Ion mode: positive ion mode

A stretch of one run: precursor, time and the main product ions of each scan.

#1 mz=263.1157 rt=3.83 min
| m/z | rel. int. |
|---|---|
| 86.097 | 12 |
| 87.100 | 6 |
| 149.035 | 10 |
| 150.038 | 11 |
| 174.111 | 9 |
| 175.070 | 4 |
| 200.090 | 9 |
| 202.061 | 8 |
| 203.064 | 27 |
| 217.097 | 9 |
| 217.117 | 9 |
| 218.100 | 100 |
| 220.071 | 17 |
| 221.075 | 50 |
| 234.123 | 3 |
| 235.127 | 41 |
| 245.111 | 3 |

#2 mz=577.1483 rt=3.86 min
| m/z | rel. int. |
|---|---|
| 290.059 | 4 |
| 403.059 | 6 |
| 404.068 | 21 |
| 405.075 | 3 |
| 418.121 | 3 |
| 428.104 | 14 |
| 429.112 | 3 |
| 446.115 | 38 |
| 447.123 | 18 |
| 471.158 | 9 |
| 489.170 | 100 |
| 507.178 | 3 |
| 577.149 | 3 |

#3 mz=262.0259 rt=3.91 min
| m/z | rel. int. |
|---|---|
| 86.097 | 17 |
| 148.050 | 5 |
| 149.034 | 20 |
| 173.107 | 11 |
| 174.066 | 6 |
| 199.086 | 10 |
| 202.061 | 32 |
| 216.113 | 10 |
| 217.097 | 100 |
| 220.071 | 60 |
| 234.123 | 43 |

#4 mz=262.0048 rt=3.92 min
| m/z | rel. int. |
|---|---|
| 86.097 | 17 |
| 148.050 | 5 |
| 149.034 | 19 |
| 173.107 | 12 |
| 174.066 | 5 |
| 199.086 | 10 |
| 202.061 | 33 |
| 216.113 | 10 |
| 217.097 | 100 |
| 220.071 | 61 |
| 234.123 | 43 |
| 244.108 | 3 |

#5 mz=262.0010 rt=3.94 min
| m/z | rel. int. |
|---|---|
| 86.097 | 18 |
| 148.050 | 5 |
| 149.034 | 20 |
| 173.107 | 12 |
| 174.066 | 6 |
| 199.086 | 11 |
| 202.061 | 33 |
| 216.113 | 10 |
| 217.097 | 100 |
| 220.071 | 61 |
| 234.123 | 43 |
| 244.108 | 3 |

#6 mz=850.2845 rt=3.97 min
| m/z | rel. int. |
|---|---|
| 219.038 | 17 |
| 262.093 | 8 |
| 306.082 | 100 |
| 324.093 | 5 |
| 328.064 | 3 |
| 589.176 | 66 |

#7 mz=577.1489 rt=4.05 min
| m/z | rel. int. |
|---|---|
| 200.119 | 5 |
| 290.060 | 6 |
| 403.060 | 5 |
| 404.068 | 16 |
| 428.107 | 11 |
| 446.115 | 37 |
| 447.123 | 15 |
| 471.159 | 8 |
| 489.170 | 100 |
| 533.159 | 3 |

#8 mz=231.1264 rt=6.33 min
| m/z | rel. int. |
|---|---|
| 93.030 | 2 |
| 96.057 | 2 |
| 97.061 | 1 |
| 139.107 | 1 |
| 188.076 | 17 |
| 189.080 | 32 |
| 231.127 | 100 |

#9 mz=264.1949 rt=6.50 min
| m/z | rel. int. |
|---|---|
| 125.082 | 8 |
| 126.086 | 4 |
| 149.091 | 3 |
| 207.135 | 42 |
| 208.138 | 100 |

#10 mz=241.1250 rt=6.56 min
| m/z | rel. int. |
|---|---|
| 83.061 | 3 |
| 91.033 | 6 |
| 108.056 | 9 |
| 109.059 | 6 |
| 151.106 | 4 |
| 198.081 | 40 |
| 199.084 | 100 |

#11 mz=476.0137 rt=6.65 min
| m/z | rel. int. |
|---|---|
| 99.987 | 100 |
| 117.998 | 88 |
| 136.008 | 23 |
| 141.014 | 6 |
| 406.967 | 4 |
| 411.971 | 8 |
| 429.982 | 41 |

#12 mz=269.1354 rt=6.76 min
| m/z | rel. int. |
|---|---|
| 163.073 | 88 |
| 177.088 | 100 |
| 207.099 | 16 |

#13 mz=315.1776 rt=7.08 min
| m/z | rel. int. |
|---|---|
| 163.073 | 26 |
| 177.089 | 100 |
| 207.099 | 43 |
| 239.125 | 4 |
| 253.141 | 5 |
| 283.152 | 5 |

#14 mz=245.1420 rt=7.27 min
| m/z | rel. int. |
|---|---|
| 101.061 | 1 |
| 118.024 | 1 |
| 151.073 | 1 |
| 153.122 | 1 |
| 160.045 | 14 |
| 161.048 | 7 |
| 165.089 | 3 |
| 195.099 | 1 |
| 202.092 | 11 |
| 203.096 | 24 |
| 215.053 | 1 |
| 245.142 | 100 |

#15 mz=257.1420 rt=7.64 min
| m/z | rel. int. |
|---|---|
| 93.029 | 5 |
| 200.076 | 53 |
| 201.079 | 100 |
| 257.142 | 95 |

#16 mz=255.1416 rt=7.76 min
| m/z | rel. int. |
|---|---|
| 91.033 | 4 |
| 198.081 | 54 |
| 199.083 | 100 |

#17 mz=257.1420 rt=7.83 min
| m/z | rel. int. |
|---|---|
| 93.029 | 3 |
| 200.076 | 45 |
| 201.080 | 86 |
| 257.142 | 100 |

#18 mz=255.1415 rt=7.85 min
| m/z | rel. int. |
|---|---|
| 91.033 | 4 |
| 198.081 | 50 |
| 199.083 | 100 |

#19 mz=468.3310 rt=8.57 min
| m/z | rel. int. |
|---|---|
| 192.099 | 6 |
| 232.131 | 7 |
| 299.146 | 3 |
| 356.205 | 51 |
| 412.268 | 100 |
| 468.332 | 16 |

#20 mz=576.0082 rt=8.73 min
| m/z | rel. int. |
|---|---|
| 89.060 | 7 |
| 99.987 | 100 |
| 117.998 | 93 |
| 133.086 | 5 |
| 136.008 | 25 |
| 141.014 | 7 |
| 506.957 | 3 |
| 529.976 | 32 |

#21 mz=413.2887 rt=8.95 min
| m/z | rel. int. |
|---|---|
| 123.042 | 2 |
| 177.088 | 2 |
| 194.115 | 5 |
| 219.111 | 3 |
| 301.163 | 48 |
| 357.226 | 27 |
| 413.289 | 100 |

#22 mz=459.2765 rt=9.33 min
| m/z | rel. int. |
|---|---|
| 125.082 | 4 |
| 156.059 | 6 |
| 192.099 | 8 |
| 223.076 | 7 |
| 347.151 | 97 |
| 403.214 | 100 |
| 459.276 | 22 |

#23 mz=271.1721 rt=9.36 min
| m/z | rel. int. |
|---|---|
| 158.050 | 100 |
| 159.054 | 41 |
| 214.112 | 38 |
| 215.115 | 83 |

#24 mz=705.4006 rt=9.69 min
| m/z | rel. int. |
|---|---|
| 89.060 | 4 |
| 177.088 | 100 |
| 184.074 | 14 |
| 207.099 | 94 |
| 253.141 | 6 |
| 269.136 | 4 |
| 283.151 | 58 |
| 301.162 | 15 |
| 377.214 | 6 |

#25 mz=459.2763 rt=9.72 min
| m/z | rel. int. |
|---|---|
| 165.114 | 3 |
| 183.045 | 4 |
| 223.076 | 3 |
| 232.131 | 8 |
| 347.151 | 59 |
| 403.214 | 100 |
| 459.276 | 13 |

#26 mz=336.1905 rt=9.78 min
| m/z | rel. int. |
|---|---|
| 165.055 | 36 |
| 166.058 | 70 |
| 167.060 | 100 |
| 168.063 | 65 |
| 336.189 | 19 |

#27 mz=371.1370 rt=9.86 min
| m/z | rel. int. |
|---|---|
| 89.060 | 19 |
| 123.041 | 6 |
| 133.086 | 13 |
| 154.892 | 5 |
| 165.053 | 6 |
| 195.063 | 10 |
| 220.038 | 11 |
| 268.263 | 13 |
| 371.135 | 100 |

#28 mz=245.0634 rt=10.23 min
| m/z | rel. int. |
|---|---|
| 189.027 | 100 |
| 215.053 | 8 |
| 245.063 | 44 |

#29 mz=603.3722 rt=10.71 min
| m/z | rel. int. |
|---|---|
| 161.060 | 36 |
| 162.063 | 14 |
| 217.122 | 100 |
| 218.126 | 68 |
| 261.149 | 6 |
| 262.152 | 6 |

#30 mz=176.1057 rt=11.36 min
| m/z | rel. int. |
|---|---|
| 82.053 | 9 |
| 93.045 | 4 |
| 94.053 | 10 |
| 95.061 | 5 |
| 108.069 | 4 |
| 134.071 | 39 |
| 135.079 | 100 |
| 153.090 | 7 |
| 176.106 | 50 |

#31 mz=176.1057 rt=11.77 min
| m/z | rel. int. |
|---|---|
| 82.053 | 10 |
| 93.045 | 4 |
| 94.053 | 12 |
| 95.061 | 5 |
| 108.068 | 5 |
| 134.071 | 41 |
| 135.079 | 100 |
| 153.089 | 7 |
| 176.106 | 50 |

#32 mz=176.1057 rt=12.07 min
| m/z | rel. int. |
|---|---|
| 82.053 | 10 |
| 93.045 | 4 |
| 94.053 | 12 |
| 95.061 | 5 |
| 108.068 | 5 |
| 134.071 | 41 |
| 135.079 | 100 |
| 153.089 | 6 |
| 176.106 | 49 |

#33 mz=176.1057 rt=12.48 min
| m/z | rel. int. |
|---|---|
| 82.053 | 10 |
| 93.045 | 4 |
| 94.053 | 12 |
| 95.061 | 5 |
| 108.068 | 4 |
| 134.071 | 41 |
| 135.079 | 100 |
| 153.089 | 7 |
| 176.106 | 50 |

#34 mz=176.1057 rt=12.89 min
| m/z | rel. int. |
|---|---|
| 82.053 | 10 |
| 93.045 | 4 |
| 94.053 | 11 |
| 95.061 | 5 |
| 108.068 | 5 |
| 134.071 | 41 |
| 135.079 | 100 |
| 153.090 | 6 |
| 176.106 | 49 |
